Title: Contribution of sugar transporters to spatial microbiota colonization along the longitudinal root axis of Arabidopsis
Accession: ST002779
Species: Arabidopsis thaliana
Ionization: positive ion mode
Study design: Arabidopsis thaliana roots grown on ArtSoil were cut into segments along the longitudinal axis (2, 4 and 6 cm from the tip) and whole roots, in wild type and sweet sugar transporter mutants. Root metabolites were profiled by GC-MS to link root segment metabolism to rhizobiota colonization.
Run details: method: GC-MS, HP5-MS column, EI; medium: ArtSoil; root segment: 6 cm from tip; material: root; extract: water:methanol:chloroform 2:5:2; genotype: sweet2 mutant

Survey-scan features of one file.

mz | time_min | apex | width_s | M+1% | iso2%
110.0 | 5.96 | 7.9e3 | 2 | 14 | -
136.0 | 5.96 | 7.3e3 | 2 | - | -
197.0 | 5.96 | 3.8e3 | 1 | 22 | -
137.0 | 5.96 | 3.2e3 | 2 | - | -
93.0 | 5.96 | 2.7e3 | 2 | - | -
95.0 | 5.96 | 2.2e3 | 2 | - | -
138.0 | 5.96 | 2.2e3 | 1 | - | -
99.0 | 5.96 | 1.9e3 | 2 | - | -
102.0 | 5.96 | 1.7e3 | 3 | - | -
65.0 | 5.96 | 1.6e3 | 2 | - | -
81.9 | 5.96 | 1.5e3 | 2 | - | -
92.0 | 5.97 | 2.6e3 | 2 | - | -
181.0 | 5.98 | 5.9e3 | 1 | 11 | -
96.0 | 5.98 | 3.6e3 | 3 | - | -
138.9 | 5.98 | 1.4e3 | 2 | - | -
112.0 | 5.98 | 3.1e3 | 3 | - | -
119.0 | 5.98 | 3.0e3 | 2 | - | -
210.9 | 5.98 | 2.8e3 | 1 | - | -
264.0 | 5.98 | 1.8e3 | 1 | - | -
133.0 | 5.98 | 9.0e3 | 2 | - | -
193.0 | 5.98 | 7.6e3 | 2 | 19 | 12
189.0 | 5.98 | 7.3e3 | 1 | 23 | -
247.0 | 5.98 | 7.3e3 | 1 | - | -
176.9 | 5.98 | 5.6e3 | 1 | 19 | 28
263.0 | 5.98 | 5.3e3 | 1 | - | -
205.0 | 5.98 | 2.9e3 | 1 | - | -
140.0 | 5.98 | 2.5e3 | 2 | - | -
247.9 | 5.98 | 2.2e3 | 1 | - | -
162.9 | 5.98 | 1.8e3 | 2 | - | -
174.9 | 5.98 | 1.5e3 | 2 | - | -
180.0 | 5.98 | 1.4e3 | 2 | - | -
164.9 | 5.98 | 1.3e3 | 2 | - | -
265.0 | 5.98 | 4.7e3 | 1 | 25 | 20
203.0 | 5.98 | 2.2e3 | 1 | - | -
248.9 | 5.98 | 2.2e3 | 1 | 29 | 14
124.0 | 5.98 | 1.9e3 | 3 | - | -
154.0 | 6.01 | 2.9e3 | 1 | - | -
113.1 | 6.01 | 6.3e3 | 1 | - | -
87.1 | 6.01 | 4.1e3 | 2 | - | -
171.1 | 6.01 | 4.5e3 | 1 | 17 | -
